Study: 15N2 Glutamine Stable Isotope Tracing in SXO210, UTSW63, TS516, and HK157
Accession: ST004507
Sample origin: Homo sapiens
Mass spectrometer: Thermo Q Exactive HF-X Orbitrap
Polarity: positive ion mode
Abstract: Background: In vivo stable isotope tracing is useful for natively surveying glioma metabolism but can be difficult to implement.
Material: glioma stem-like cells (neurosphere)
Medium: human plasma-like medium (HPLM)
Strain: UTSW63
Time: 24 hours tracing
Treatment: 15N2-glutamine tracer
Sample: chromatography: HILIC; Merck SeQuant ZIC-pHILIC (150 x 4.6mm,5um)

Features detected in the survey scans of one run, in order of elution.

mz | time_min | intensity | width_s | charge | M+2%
312.001 | 8.86 | 8.9e4 | 8 | - | -
572.053 | 8.86 | 8.7e4 | 7 | - | -
335.072 | 8.86 | 8.7e4 | 9 | - | -
245.112 | 8.86 | 8.4e4 | 8 | - | -
588.027 | 8.86 | 7.6e4 | 8 | - | -
180.086 | 8.86 | 7.5e4 | 17 | - | -
252.048 | 8.86 | 7.4e4 | 12 | - | -
269.943 | 8.86 | 6.4e4 | 10 | - | -
375.042 | 8.86 | 4.8e4 | 7 | - | -
223.080 | 8.86 | 3.7e4 | 19 | - | -
383.216 | 8.86 | 3.3e4 | 23 | - | -
172.115 | 8.86 | 2.1e4 | 9 | - | -
284.052 | 8.86 | 2.0e4 | 10 | - | -
290.019 | 8.87 | 2.2e5 | 7 | - | -
445.058 | 8.87 | 1.9e5 | 7 | - | -
231.987 | 8.87 | 1.6e5 | 8 | - | -
152.021 | 8.87 | 1.5e5 | 8 | - | -
245.055 | 8.87 | 1.1e5 | 8 | - | -
353.061 | 8.87 | 8.5e4 | 8 | - | -
195.016 | 8.87 | 8.4e4 | 7 | - | -
146.081 | 8.87 | 4.9e4 | 29 | - | -
419.314 | 8.87 | 3.8e4 | 36 | - | -
195.122 | 8.87 | 3.3e4 | 42 | - | -
157.097 | 8.87 | 2.9e4 | 16 | - | -
261.030 | 8.89 | 1.7e5 | 10 | - | -
88.021 | 8.89 | 1.4e5 | 10 | - | -
566.045 | 8.89 | 1.4e5 | 9 | - | -
403.130 | 8.89 | 1.0e5 | 17 | - | -
819.120 | 8.89 | 8.0e4 | 8 | - | -
325.042 | 8.89 | 7.8e4 | 8 | - | -
275.951 | 8.89 | 7.0e4 | 9 | - | -
257.041 | 8.89 | 6.3e4 | 7 | - | -
251.996 | 8.89 | 5.6e4 | 8 | - | -
243.037 | 8.89 | 5.4e4 | 23 | - | -
347.024 | 8.89 | 5.0e4 | 10 | - | -
139.111 | 8.89 | 4.6e4 | 12 | - | -
467.041 | 8.89 | 3.8e4 | 5 | - | -
193.133 | 8.89 | 3.5e4 | 15 | - | -
77.577 | 8.89 | 2.6e4 | 12 | - | -
210.079 | 8.91 | 2.5e5 | 17 | - | -
346.039 | 8.91 | 1.9e5 | 7 | - | -
262.049 | 8.91 | 1.8e5 | 12 | - | -
315.088 | 8.91 | 1.8e5 | 9 | - | -
309.093 | 8.91 | 1.7e5 | 12 | - | -
106.088 | 8.91 | 1.4e5 | 10 | - | -
841.103 | 8.91 | 1.4e5 | 7 | 1 | -
224.840 | 8.91 | 1.1e5 | 13 | - | -
301.042 | 8.91 | 1.1e5 | 14 | - | -
130.159 | 8.91 | 9.3e4 | 29 | - | -
235.091 | 8.91 | 9.1e4 | 8 | - | -
314.975 | 8.91 | 9.0e4 | 10 | - | -
310.086 | 8.91 | 8.5e4 | 8 | - | -
863.085 | 8.91 | 8.4e4 | 7 | - | -
616.042 | 8.91 | 7.3e4 | 8 | - | -
259.977 | 8.91 | 6.5e4 | 9 | - | -
638.025 | 8.91 | 6.0e4 | 6 | - | -
164.929 | 8.91 | 5.8e4 | 7 | - | -
194.032 | 8.91 | 4.2e4 | 9 | - | -
134.026 | 8.91 | 4.1e4 | 12 | - | -
85.076 | 8.91 | 3.8e4 | 22 | - | -
297.033 | 8.91 | 3.3e4 | 6 | - | -
166.086 | 8.91 | 3.2e4 | 23 | - | -
239.105 | 8.91 | 3.0e4 | 15 | - | -
447.065 | 8.93 | 1.5e5 | 8 | - | -
106.089 | 8.93 | 1.0e5 | 10 | - | -
398.973 | 8.93 | 6.2e4 | 9 | - | -
362.013 | 8.93 | 5.2e4 | 10 | - | -
78.768 | 8.93 | 5.2e4 | 9 | - | -
145.097 | 8.93 | 4.9e4 | 10 | - | -
759.010 | 8.93 | 4.5e4 | 8 | - | -
316.075 | 8.93 | 3.9e4 | 10 | - | -
213.123 | 8.93 | 3.0e4 | 12 | - | -
1006.051 | 8.93 | 2.7e4 | 6 | - | -
625.113 | 8.93 | 2.6e4 | 8 | - | -
442.963 | 8.95 | 2.5e5 | 10 | - | -
126.055 | 8.95 | 2.3e5 | 12 | - | -
168.065 | 8.95 | 1.5e5 | 8 | - | -
132.065 | 8.95 | 1.2e5 | 10 | - | -
160.060 | 8.95 | 1.2e5 | 8 | - | -
392.965 | 8.95 | 1.2e5 | 21 | - | -
106.106 | 8.95 | 8.3e4 | 6 | - | -
122.106 | 8.95 | 7.5e4 | 46 | - | -
830.989 | 8.95 | 6.1e4 | 6 | - | -
396.962 | 8.95 | 6.1e4 | 8 | - | -
129.065 | 8.95 | 5.7e4 | 16 | - | -
179.048 | 8.95 | 5.5e4 | 7 | - | -
90.074 | 8.95 | 5.1e4 | 41 | - | -
422.034 | 8.95 | 5.0e4 | 10 | - | -
127.038 | 8.95 | 4.5e4 | 9 | - | -
390.987 | 8.95 | 4.3e4 | 7 | - | -
190.070 | 8.95 | 3.7e4 | 7 | - | -
166.053 | 8.95 | 3.4e4 | 13 | - | -
200.102 | 8.95 | 3.2e4 | 8 | - | -
150.026 | 8.95 | 3.0e4 | 10 | - | -
160.096 | 8.95 | 2.6e4 | 9 | - | -
402.969 | 8.95 | 2.4e4 | 7 | - | -
127.050 | 8.95 | 2.2e4 | 8 | - | -
97.028 | 8.97 | 1.5e5 | 12 | - | -
98.060 | 8.97 | 1.4e5 | 12 | - | -
378.989 | 8.97 | 1.3e5 | 8 | - | -
198.088 | 8.97 | 1.3e5 | 17 | - | -
380.987 | 8.97 | 1.1e5 | 9 | - | -
205.081 | 8.97 | 9.0e4 | 14 | - | -
705.979 | 8.97 | 8.9e4 | 10 | - | -
414.948 | 8.97 | 6.6e4 | 9 | - | -
711.986 | 8.97 | 6.2e4 | 9 | - | -
809.008 | 8.97 | 6.1e4 | 9 | - | -
229.021 | 8.97 | 5.8e4 | 15 | - | -
394.963 | 8.97 | 5.7e4 | 10 | - | -
109.028 | 8.97 | 5.6e4 | 9 | - | -
734.040 | 8.97 | 4.8e4 | 7 | - | -
108.044 | 8.97 | 4.7e4 | 8 | - | -
400.971 | 8.97 | 4.6e4 | 6 | - | -
984.071 | 8.97 | 4.5e4 | 8 | - | -
771.996 | 8.97 | 4.2e4 | 7 | - | -
749.104 | 8.97 | 4.2e4 | 7 | - | -
938.124 | 8.97 | 3.3e4 | 8 | - | -
110.060 | 8.97 | 3.0e4 | 12 | - | -
834.002 | 8.97 | 3.0e4 | 12 | - | -
756.024 | 8.97 | 2.8e4 | 6 | - | -
123.079 | 8.97 | 2.7e4 | 36 | - | -
159.112 | 8.97 | 2.7e4 | 42 | - | -
690.005 | 8.99 | 2.3e5 | 10 | 1 | -
683.998 | 8.99 | 9.2e4 | 10 | - | -
214.968 | 8.99 | 6.6e4 | 5 | - | -
979.076 | 8.99 | 6.5e4 | 5 | - | -
616.071 | 8.99 | 5.8e4 | 10 | - | -
177.086 | 8.99 | 5.6e4 | 17 | - | -
315.185 | 8.99 | 5.2e4 | 5 | - | -
696.014 | 8.99 | 5.0e4 | 9 | - | -
867.984 | 8.99 | 4.7e4 | 7 | - | -
852.009 | 8.99 | 4.6e4 | 8 | - | -
89.079 | 8.99 | 4.6e4 | 20 | - | -
416.945 | 8.99 | 4.5e4 | 5 | - | -
105.042 | 8.99 | 4.2e4 | 20 | - | -
258.109 | 8.99 | 4.1e4 | 17 | - | -
187.071 | 8.99 | 4.1e4 | 15 | - | -
957.094 | 8.99 | 3.3e4 | 6 | - | -
223.080 | 8.99 | 3.1e4 | 18 | - | -
141.065 | 8.99 | 3.0e4 | 12 | - | -
251.053 | 9.01 | 6.7e4 | 28 | - | -
114.054 | 9.01 | 6.4e4 | 17 | - | -
102.127 | 9.01 | 6.2e4 | 46 | - | -
415.959 | 9.01 | 5.9e4 | 12 | - | -
351.011 | 9.01 | 5.8e4 | 8 | - | -
754.014 | 9.01 | 5.8e4 | 7 | - | -
730.026 | 9.01 | 4.5e4 | 9 | - | -
269.098 | 9.01 | 4.5e4 | 22 | - | -
94.045 | 9.01 | 4.4e4 | 17 | - | -
228.195 | 9.01 | 4.0e4 | 15 | - | -
268.131 | 9.01 | 4.0e4 | 7 | - | -
727.961 | 9.01 | 3.9e4 | 8 | - | -
145.068 | 9.01 | 3.5e4 | 14 | - | -
1001.054 | 9.01 | 3.2e4 | 9 | - | -
354.011 | 9.01 | 3.0e4 | 7 | - | -
750.016 | 9.01 | 2.9e4 | 6 | - | -
365.205 | 9.01 | 2.6e4 | 9 | - | -
306.024 | 9.01 | 2.0e4 | 12 | - | -
393.977 | 9.03 | 1.7e5 | 11 | 1 | -
349.016 | 9.03 | 1.5e5 | 11 | - | -
431.933 | 9.03 | 6.9e4 | 8 | - | -
370.998 | 9.03 | 5.5e4 | 8 | - | -
310.200 | 9.03 | 4.9e4 | 13 | - | -
230.942 | 9.03 | 4.4e4 | 7 | - | -
228.231 | 9.03 | 4.2e4 | 37 | - | -
204.097 | 9.03 | 4.1e4 | 6 | - | -
447.907 | 9.03 | 3.5e4 | 7 | - | -
207.158 | 9.03 | 3.5e4 | 7 | - | -
115.094 | 9.03 | 2.8e4 | 34 | - | -
197.053 | 9.03 | 2.7e4 | 18 | - | -
387.969 | 9.05 | 1.8e5 | 13 | - | -
409.951 | 9.05 | 1.2e5 | 12 | - | -
191.066 | 9.05 | 3.1e4 | 21 | - | -
172.096 | 9.05 | 2.8e4 | 13 | - | -
97.064 | 9.05 | 1.9e4 | 28 | - | -
122.106 | 9.07 | 6.0e4 | 20 | - | -
349.053 | 9.07 | 2.9e4 | 13 | - | -
166.051 | 9.07 | 2.8e4 | 42 | - | -
146.980 | 9.09 | 2.4e4 | 35 | - | -
156.113 | 9.11 | 2.4e4 | 9 | - | -
368.999 | 9.13 | 6.4e4 | 82 | - | -
206.055 | 9.13 | 3.5e4 | 12 | - | -
303.902 | 9.13 | 3.2e4 | 34 | - | -
319.876 | 9.13 | 2.9e4 | 16 | - | -
442.856 | 9.13 | 2.7e4 | 12 | - | -
107.085 | 9.13 | 2.6e4 | 60 | - | -
85.028 | 9.13 | 2.6e4 | 15 | - | -
230.247 | 9.13 | 2.5e4 | 12 | - | -
274.273 | 9.13 | 2.2e4 | 27 | - | -
412.963 | 9.13 | 2.2e4 | 11 | - | -
320.872 | 9.15 | 8.3e4 | 87 | - | -
98.984 | 9.15 | 7.5e4 | 12 | - | -
344.891 | 9.15 | 2.5e4 | 15 | - | -
396.914 | 9.15 | 2.5e4 | 42 | - | -
291.129 | 9.15 | 2.3e4 | 8 | - | -
136.061 | 9.17 | 1.6e5 | 8 | - | -
262.110 | 9.17 | 3.8e4 | 30 | - | -
298.992 | 9.17 | 2.8e4 | 9 | - | -
121.101 | 9.17 | 2.6e4 | 18 | - | -
232.140 | 9.17 | 2.3e4 | 11 | - | -
